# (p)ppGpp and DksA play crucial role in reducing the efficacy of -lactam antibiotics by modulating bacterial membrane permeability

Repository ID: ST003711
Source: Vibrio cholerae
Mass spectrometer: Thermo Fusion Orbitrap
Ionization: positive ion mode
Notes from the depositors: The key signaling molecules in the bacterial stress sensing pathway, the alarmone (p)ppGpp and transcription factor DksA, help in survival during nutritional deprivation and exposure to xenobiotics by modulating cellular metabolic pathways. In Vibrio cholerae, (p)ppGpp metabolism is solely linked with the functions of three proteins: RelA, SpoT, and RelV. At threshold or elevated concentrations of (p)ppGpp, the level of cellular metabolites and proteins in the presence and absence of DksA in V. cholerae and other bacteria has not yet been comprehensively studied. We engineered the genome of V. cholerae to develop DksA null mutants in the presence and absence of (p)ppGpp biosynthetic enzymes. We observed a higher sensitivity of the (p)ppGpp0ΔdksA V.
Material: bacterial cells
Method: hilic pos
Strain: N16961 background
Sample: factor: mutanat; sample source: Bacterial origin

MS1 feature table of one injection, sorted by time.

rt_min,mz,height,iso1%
4.62,315.9307,1.5e4,-
4.62,674.3719,1.5e4,-
4.62,541.8068,1.4e4,-
4.62,118.0652,1.3e4,-
4.62,465.1692,1.2e4,-
4.62,615.7392,1.0e4,-
4.62,258.0375,9.9e3,-
4.62,434.9374,9.3e3,-
4.62,449.9029,8.5e3,-
4.62,508.8698,7.8e3,-
4.62,510.8673,7.7e3,-
4.62,555.0756,7.1e3,-
4.62,168.0655,6.7e3,-
4.62,375.8866,6.6e3,-
4.62,391.8606,6.3e3,-
4.62,220.0816,6.2e3,-
4.62,785.2780,5.8e3,-
4.62,317.1820,5.6e3,-
4.65,290.1710,6.6e4,14
4.65,222.0972,5.6e4,15
4.65,407.9183,4.3e4,-
4.65,180.1019,3.4e4,-
4.65,103.0543,2.7e4,-
4.65,481.8509,2.6e4,-
4.65,467.8741,2.5e4,-
4.65,186.0761,2.5e4,-
4.65,391.9443,2.4e4,-
4.65,485.8456,1.7e4,-
4.65,465.8769,1.7e4,-
4.65,138.0550,1.7e4,-
4.65,557.7806,1.6e4,-
4.65,631.7130,1.2e4,-
4.65,411.9130,1.1e4,-
4.65,169.1336,1.1e4,-
4.65,219.0764,9.9e3,-
4.65,617.7364,9.4e3,-
4.65,543.8040,8.9e3,-
4.65,246.1448,8.4e3,-
4.65,629.0082,8.2e3,-
4.65,354.9415,8.2e3,-
4.65,469.8715,8.2e3,-
4.65,359.9835,8.0e3,-
4.65,539.8095,8.0e3,-
4.65,269.1608,7.8e3,-
4.65,389.8632,6.7e3,-
4.65,615.0315,6.5e3,-
4.65,701.4096,6.0e3,-
4.65,210.0118,5.8e3,-
4.65,151.0965,5.8e3,-
4.68,188.0706,7.2e4,15
4.68,219.1340,3.0e4,-
4.68,328.1270,2.6e4,-
4.68,192.0397,1.4e4,-
4.68,218.0924,1.2e4,-
4.68,525.2808,8.7e3,-
4.68,243.0603,8.7e3,-
4.68,132.0830,6.3e3,-
4.68,235.1904,5.6e3,-
4.71,136.1122,5.3e4,-
4.71,617.0774,9.5e3,-
4.71,691.0099,9.2e3,-
4.71,693.0071,8.3e3,-
4.71,195.1226,7.7e3,-
4.71,175.0866,7.6e3,-
4.74,423.0064,1.7e4,-
4.74,460.9624,1.5e4,-
4.74,323.0391,1.5e4,-
4.74,189.1234,1.3e4,-
4.74,581.1010,1.2e4,-
4.74,565.1267,8.3e3,-
4.74,252.1806,8.0e3,-
4.74,146.0601,7.4e3,-
4.74,531.8732,7.2e3,-
4.74,125.1074,6.8e3,-
4.74,145.0761,5.8e3,-
4.74,398.9883,5.6e3,-
4.74,107.0704,5.3e3,-
4.77,380.0135,4.9e4,-
4.77,314.0638,2.9e4,-
4.77,276.1080,2.2e4,-
4.77,828.9416,2.0e4,-
4.77,285.0832,1.9e4,-
4.77,144.0656,1.9e4,-
4.77,757.0061,1.5e4,-
4.77,395.1422,1.4e4,-
4.77,358.0994,1.0e4,-
4.77,814.9653,6.2e3,-
4.77,683.0748,6.2e3,-
4.77,590.1357,5.8e3,-
4.80,159.0917,6.8e4,13
4.80,755.0088,4.0e4,-
4.80,183.0626,3.8e4,-
4.80,158.0839,2.3e4,-
4.80,130.0652,2.1e4,-
4.80,331.0998,1.7e4,-
4.80,284.1562,1.4e4,-
4.80,230.2479,9.2e3,-
4.80,553.3690,6.1e3,-
4.80,328.0630,5.3e3,-
4.83,320.0393,3.6e4,-
